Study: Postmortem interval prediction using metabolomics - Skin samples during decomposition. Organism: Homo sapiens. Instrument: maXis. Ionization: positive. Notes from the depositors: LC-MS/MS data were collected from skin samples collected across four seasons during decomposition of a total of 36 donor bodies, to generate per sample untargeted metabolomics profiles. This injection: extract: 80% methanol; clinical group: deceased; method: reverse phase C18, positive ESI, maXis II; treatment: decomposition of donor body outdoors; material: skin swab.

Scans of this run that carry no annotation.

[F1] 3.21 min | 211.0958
98.9758:9 105.0317:10 106.0289:10 121.0639:6 149.0443:16 149.0624:65 149.1399:11 150.0587:5 165.1168:5 171.0750:6 175.1211:5 177.0964:13 183.0669:7 187.0675:7 193.0713:8 193.1171:8 209.0638:9 211.0939:100

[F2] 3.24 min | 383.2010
97.0232:58 105.0392:36 133.0800:36 149.0532:40 169.0663:31 185.0891:36 191.1492:32 199.1062:58 211.0950:35 235.1165:37 259.1192:35 293.1911:49 353.2284:32 365.1503:61 375.0448:34 381.1707:77 381.2039:100 381.2406:32

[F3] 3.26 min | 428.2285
89.0603:27 133.0837:23 167.0705:15 177.1147:18 211.0860:12 219.0985:13 225.1415:12 228.9916:12 233.0716:25 234.0719:20 239.1234:17 247.1828:12 254.1360:15 292.1516:13 392.1536:18 399.1207:12 417.7340:15 428.2310:100

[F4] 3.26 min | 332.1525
105.0349:39 137.0623:8 149.0057:8 149.0631:100 160.9811:6 181.0505:7 206.1640:7 207.0594:11 210.9154:8 226.1037:8 230.0686:25 243.1714:10 267.0548:10 267.1680:7 285.0578:11 291.1198:7 299.1937:9 330.1894:7

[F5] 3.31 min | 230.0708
105.0333:100 106.0362:27 118.9979:6 145.0198:13 149.0580:27 150.0633:29 160.9916:42 161.1278:5 163.0219:15 179.0040:17 181.0383:20 197.0144:31 207.0543:13 212.1006:41 213.1003:13 215.0236:46 225.0650:9 230.0726:70

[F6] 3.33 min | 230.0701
91.0562:21 100.0463:22 103.0744:19 105.0361:100 106.0394:38 149.0549:44 150.0046:24 150.0621:71 156.0843:27 160.9867:47 165.0945:18 179.0039:17 196.9831:20 197.0033:45 212.0897:34 215.0237:20 225.0617:25 230.0680:48

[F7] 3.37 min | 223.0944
95.0448:10 105.0360:26 107.0399:11 122.0690:9 159.9793:9 163.1528:6 164.8447:7 167.1132:10 181.0999:7 183.1005:6 194.8449:8 201.0401:8 205.1125:7 223.0911:100

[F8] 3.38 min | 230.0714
83.0764:47 99.0322:40 105.0361:100 108.0387:49 121.1032:35 137.0161:39 150.0563:45 153.0910:65 172.0975:44 179.0021:58 189.1178:63 193.1289:35 196.9990:40 211.1352:73 212.0798:67 212.1005:69 215.0060:65 230.0713:51

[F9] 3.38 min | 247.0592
112.1141:7 113.0153:7 127.0824:8 149.0294:11 149.0680:24 153.0941:7 160.9890:7 171.0989:7 189.1134:24 190.1082:9 223.0859:6 224.9537:6 229.0712:7 229.1096:19 231.1363:6 237.1092:10 239.0030:8 247.0606:100

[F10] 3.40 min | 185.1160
87.0813:13 90.9507:10 121.1061:11 123.0734:8 163.1111:8 170.0486:8 181.1209:7 185.1144:100

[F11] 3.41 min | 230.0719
97.0579:36 100.9895:46 105.0235:33 106.0449:54 107.0415:17 133.1026:28 151.0580:30 160.9906:24 171.0675:26 178.9553:13 179.0070:29 208.0603:30 210.1212:30 211.1605:19 212.0974:63 215.0158:100 215.1225:27

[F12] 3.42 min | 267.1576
105.0293:65 123.1223:55 139.0344:50 153.1014:83 166.0022:57 169.0753:73 179.0053:66 204.1162:50 209.0785:48 215.0242:52 219.0159:73 223.1268:52 243.0735:64 249.0908:55 249.1290:100 249.1491:93 251.0934:56 265.1414:89

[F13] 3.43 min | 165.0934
100.9870:46 105.0247:40 106.0398:9 107.0373:36 121.9841:42 125.9872:44 137.0952:46 144.0042:54 148.0688:44 165.0918:100

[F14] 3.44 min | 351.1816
107.0860:5 117.0913:7 161.0936:6 171.1012:7 173.1361:5 193.0879:9 196.1012:6 209.0629:9 212.7816:5 235.0916:21 236.0995:8 240.1528:6 288.1750:6 293.1182:7 307.1513:10 349.1604:23 349.2021:17 351.1798:100

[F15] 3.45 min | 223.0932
97.0610:77 105.0356:37 111.0422:27 139.1142:66 147.0768:35 159.0547:47 176.1073:50 178.0575:56 182.0873:58 183.0727:100 194.1247:83 195.0505:41 199.0210:38 207.1494:50 208.9861:63 213.9953:34

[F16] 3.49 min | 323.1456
107.0518:4 137.1229:3 173.1073:3 175.1651:4 179.1867:3 183.1175:3 205.1174:4 209.1037:4 220.0828:3 227.2001:4 247.2524:5 282.1664:4 305.1817:6 307.0992:4 307.1387:3 321.1422:5 321.1599:6 323.1461:100

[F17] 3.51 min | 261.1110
119.0741:75 143.0127:12 143.1021:68 165.0400:55 170.0177:52 179.1122:47 180.1081:51 183.1015:58 191.0490:26 198.0156:35 207.1250:52 225.1004:57 225.1250:16 225.1538:49 243.1147:100 243.1613:57 244.2056:48 246.7725:12

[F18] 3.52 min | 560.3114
133.0844:25 136.0527:24 157.1060:21 166.0951:20 177.1128:23 188.1121:31 221.1517:24 233.0775:39 247.0976:24 279.0927:35 337.1107:86 338.1126:23 349.1696:25 351.1639:45 351.2272:31 361.1530:25 558.2979:31 560.3046:100

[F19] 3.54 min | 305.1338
93.0641:57 107.0460:60 107.0902:50 125.0911:62 135.1044:57 158.0350:46 159.0740:46 180.1112:60 215.1758:54 235.0880:60 241.0696:51 263.1276:50 264.1286:46 267.0072:53 271.1483:51 283.0510:52 289.1375:100 301.0992:45

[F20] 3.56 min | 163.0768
95.0168:10 100.0873:17 101.0919:13 105.0389:20 107.0735:24 133.0197:8 135.0278:10 145.0715:7 155.0668:2 163.0777:100

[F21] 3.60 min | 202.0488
79.0514:16 97.0655:18 178.9946:16 179.0109:21 183.1001:16 185.0811:23 197.0429:14 202.0482:100

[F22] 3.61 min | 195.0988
99.1377:5 135.0381:14 135.1204:14 176.1466:5 178.1219:10 195.0957:100

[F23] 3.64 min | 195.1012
99.0483:14 166.0538:3 178.1237:10 179.1113:11 187.0402:25 195.0989:100

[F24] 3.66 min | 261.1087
105.0340:51 115.0791:100 134.0342:65 151.0373:74 160.9711:77 178.9987:52 183.1406:80 201.0967:51 204.1080:36 209.1499:49 225.1499:84 237.0040:46 242.2034:60 243.0460:43 243.1389:41 244.1222:44

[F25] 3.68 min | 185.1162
96.0543:12 107.0889:8 113.0545:10 139.1087:12 143.0736:8 145.1006:19 149.0816:9 161.1142:16 163.1163:41 167.1320:9 181.0903:12 181.1235:19 181.9828:7 185.1128:100

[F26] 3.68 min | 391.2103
149.0238:8 151.0315:6 167.0670:5 167.1022:6 227.1290:7 229.0893:6 233.0353:6 233.0870:13 249.1178:11 249.1508:6 251.1206:7 263.0784:6 314.1394:6 333.1579:12 334.1633:6 375.2588:5 389.1765:11 389.2499:100

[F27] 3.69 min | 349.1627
101.0592:85 149.0357:71 149.0951:100 151.0856:80 154.0622:91 157.1176:65 160.0861:78 167.1066:78 177.0993:70 199.9863:81 207.0941:76 241.0784:70 249.1066:76 281.0085:85 282.9549:100 305.1833:92 347.1709:82 347.2996:73

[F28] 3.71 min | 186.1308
109.1005:20 115.0548:15 127.0947:17 133.1086:16 147.1022:20 163.1163:29 164.1143:36 167.1060:21 169.1168:13 181.0381:11 181.1242:23 182.1289:13 186.1344:100

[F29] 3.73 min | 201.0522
96.0904:73 99.0406:94 102.0881:67 117.9646:100 127.1005:57 128.9310:77 151.0751:60 169.1127:66 171.0528:66 171.1017:70 178.9912:53 188.9588:27 199.2334:26

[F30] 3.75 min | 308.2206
111.0452:45 130.9451:60 161.0893:38 179.1334:50 193.1463:36 205.1018:47 207.1414:78 209.1508:100 235.2023:38 242.0840:48 245.0687:46 250.1598:52 269.0616:55 290.1039:38 290.2032:70 291.1994:39 306.1324:38 306.2580:38

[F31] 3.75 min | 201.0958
98.0797:68 99.0426:100 164.1183:48

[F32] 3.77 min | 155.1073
83.0817:9 85.0223:10 93.0694:16 94.0674:15 95.0555:11 95.0849:54 96.0915:15 99.0255:13 99.0398:11 101.0613:12 105.0372:2 109.1042:44 119.0823:12 127.1206:9 137.0735:10 151.1221:8 155.1088:100

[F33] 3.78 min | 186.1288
84.0935:14 85.0572:16 99.0641:13 128.1422:16 129.0462:10 151.1185:9 163.1140:100 164.1199:13 167.0788:9 167.1120:13 167.9796:14 168.1470:7 169.1162:22 171.0557:14 181.1264:61 182.1234:12

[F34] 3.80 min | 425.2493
91.0479:8 151.0771:7 163.0786:8 185.0222:8 207.1016:7 214.1136:8 233.0904:10 245.1420:7 258.0851:8 268.1248:8 293.0973:13 307.1082:7 309.2046:8 379.9696:8 399.1496:7 407.2040:8 423.2274:16 425.2532:100

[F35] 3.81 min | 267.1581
123.0452:8 163.0238:8 181.0491:6 189.1216:8 191.0617:6 191.0814:8 191.1440:6 199.0582:8 201.0597:5 207.1423:6 214.9478:9 221.1375:8 244.0952:6 245.0337:8 249.1851:5 251.1644:5 265.1337:7 267.1552:100

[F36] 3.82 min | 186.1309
85.0636:31 100.9958:13 101.0992:16 109.0524:19 111.1130:18 123.0869:10 127.0724:5 127.1126:16 145.1062:17 150.0330:18 162.9726:24 163.0765:21 163.1119:100 164.1162:40 167.1318:16 181.1008:21 181.1225:9 186.1272:63

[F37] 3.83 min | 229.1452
95.0412:19 105.0362:35 120.0989:41 125.0678:17 128.1040:36 149.0613:100 150.0561:30 167.0928:40 170.1211:22 179.0010:32 192.1461:20 193.1364:48 193.1607:23 197.0178:23 202.0713:22 210.0822:25 211.1052:46 211.1385:44

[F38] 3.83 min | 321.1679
97.0685:46 155.0710:28 173.0961:32 185.0735:32 191.0295:37 243.0874:30 243.1194:34 247.0932:48 250.1428:30 257.1886:27 260.0475:35 260.1375:27 261.1243:30 275.1475:38 287.1569:29 305.1694:57 319.0779:48 319.1484:100

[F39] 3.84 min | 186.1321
127.1089:8 147.0604:8 163.0926:39 163.1138:38 163.9511:9 164.1208:20 164.8517:4 181.0323:17 181.1305:34 183.1405:10 186.1313:100

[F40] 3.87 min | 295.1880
99.0826:22 135.1137:24 153.0570:32 153.0872:23 167.0946:24 188.1485:26 209.0573:33 209.0799:31 209.1209:100 215.0428:28 217.1069:27 220.1408:29 235.1909:25 251.1709:26 260.1346:25 261.0634:25 277.1283:27 279.1960:29

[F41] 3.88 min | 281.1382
81.0653:24 95.0846:24 97.1076:26 139.1118:28 153.1279:23 157.1206:23 167.1116:23 168.1070:23 195.1037:22 197.0180:27 205.0882:32 219.0663:32 221.1622:24 247.2372:32 263.1572:50 265.1837:30 265.2563:25 281.1378:100

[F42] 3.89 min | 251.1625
85.0687:7 142.1055:2 172.0911:4 173.1015:9 179.0010:3 202.0374:4 205.0794:7 209.1484:5 229.0413:3 233.0822:4 233.2297:2 234.1555:6 237.0874:10 245.1439:5 249.0773:4 251.1623:100

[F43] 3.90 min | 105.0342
105.0109:14 105.0329:100

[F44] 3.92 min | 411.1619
107.0892:3 149.0930:3 163.0690:2 181.0854:4 231.1091:6 239.1010:2 251.1595:3 291.1194:6 292.1201:3 351.0776:3 351.1371:21 352.1374:6 354.1078:2 375.2515:2 395.2231:2 409.1807:2 409.2394:4 411.1598:100

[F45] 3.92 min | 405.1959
95.0497:10 125.0983:10 143.0719:19 149.0872:12 150.0852:11 191.0697:11 209.0735:11 227.1058:29 227.1306:21 230.1326:11 233.0822:23 243.1288:12 245.1372:15 269.1352:33 327.1252:12 385.2161:18 387.1869:18 405.1930:100

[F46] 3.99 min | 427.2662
125.0938:3 192.0806:2 195.1367:2 210.1523:3 223.1411:3 257.1277:2 263.1585:3 287.1196:2 293.1918:2 299.1209:2 377.2288:2 380.1141:2 388.2146:2 408.2328:2 411.1779:2 425.2124:5 425.2575:5 427.2686:100

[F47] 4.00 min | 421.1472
149.0372:2 169.1175:1 180.9936:2 227.0610:2 229.1342:3 231.1361:1 237.1128:2 243.1614:1 251.1391:2 261.0183:2 261.1013:3 373.1138:2 379.2098:2 387.1442:2 387.2798:2 403.2588:2 419.2449:3 421.1457:100

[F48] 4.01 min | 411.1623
95.0824:9 113.0554:8 125.0628:6 183.1005:7 209.0653:7 219.1165:7 237.0943:12 276.1519:6 291.1184:7 351.1458:15 352.1444:7 374.2202:7 394.1576:6 395.2049:8 409.0790:7 409.1325:8 409.2346:18 411.1645:100

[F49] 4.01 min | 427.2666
109.0698:6 113.0930:6 129.0863:9 135.0825:6 151.1101:6 169.1283:6 175.0593:6 180.0712:7 185.1103:6 209.1122:6 219.1223:7 233.0793:8 283.1932:6 332.2307:6 409.2270:5 425.2078:8 425.2561:17 427.2675:100

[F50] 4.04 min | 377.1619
105.0348:13 160.9900:8 179.0026:4 191.0543:4 197.0138:4 215.0210:3 249.0939:2 258.1023:100 259.1036:7 277.0797:2 295.0821:9 296.0890:2 313.0970:9

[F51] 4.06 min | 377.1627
105.0357:12 160.9702:4 160.9939:10 179.0023:8 191.0634:3 197.0081:8 209.0695:4 215.0219:6 237.0487:3 238.0884:3 249.0978:6 258.1007:100 259.1032:13 277.0666:3 295.0868:17 296.0869:8 313.0932:11 314.0957:5

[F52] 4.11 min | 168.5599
97.0027:14 105.0361:100 106.0382:12 151.0204:11 151.1199:14 162.8339:6

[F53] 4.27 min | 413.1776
97.1022:35 107.0905:43 149.0551:33 153.0939:24 175.1142:37 189.0901:26 189.1148:91 193.0908:27 203.0963:27 227.1283:100 232.1494:24 235.1268:24 245.1348:26 295.1593:32 351.1353:23 377.1901:23 397.2193:24 411.2106:42

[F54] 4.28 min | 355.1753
125.0625:8 133.0996:8 151.1033:10 163.0730:31 175.1130:66 189.0664:9 225.1301:10 235.1344:100 236.1176:12 267.0735:10 273.0998:12 295.1358:21 295.1596:29 296.1636:9 353.1343:11 353.1553:11 353.1998:17 353.2282:29

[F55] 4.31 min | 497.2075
175.1093:2 235.1337:2 259.0943:38 260.0981:7 261.1098:100 262.1191:10 377.1567:4 437.1754:4 495.1892:2 495.2520:2

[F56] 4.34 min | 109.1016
107.0898:12 109.1026:100

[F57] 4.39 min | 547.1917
155.0905:4 158.0119:3 233.0790:23 261.1170:5 295.1954:5 307.1579:3 309.1759:5 309.2048:3 333.9573:4 337.1059:100 338.1109:20 352.2150:3 359.1725:3 405.1870:3 527.2938:4 544.3238:3 545.2789:5 545.3323:3

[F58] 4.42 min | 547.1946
223.0928:2 223.1107:2 233.0767:12 234.0691:3 261.1131:7 262.1133:6 289.1347:3 329.2202:3 335.1878:5 337.0306:3 337.1060:100 337.9967:3 338.1109:16 339.1134:2 351.2449:3 488.3321:3 543.9045:2 545.2786:3

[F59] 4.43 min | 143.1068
97.1032:9 115.0750:5 125.0627:5 125.0991:9 125.8522:2 143.1086:100

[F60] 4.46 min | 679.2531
171.0703:4 175.1226:4 193.0853:4 285.1116:4 319.1595:4 335.1872:4 337.1078:42 338.1077:20 349.2023:6 351.2151:45 352.2220:13 353.2299:14 365.1371:100 365.1975:4 366.1426:27 367.1043:6 367.2093:4 420.2425:4
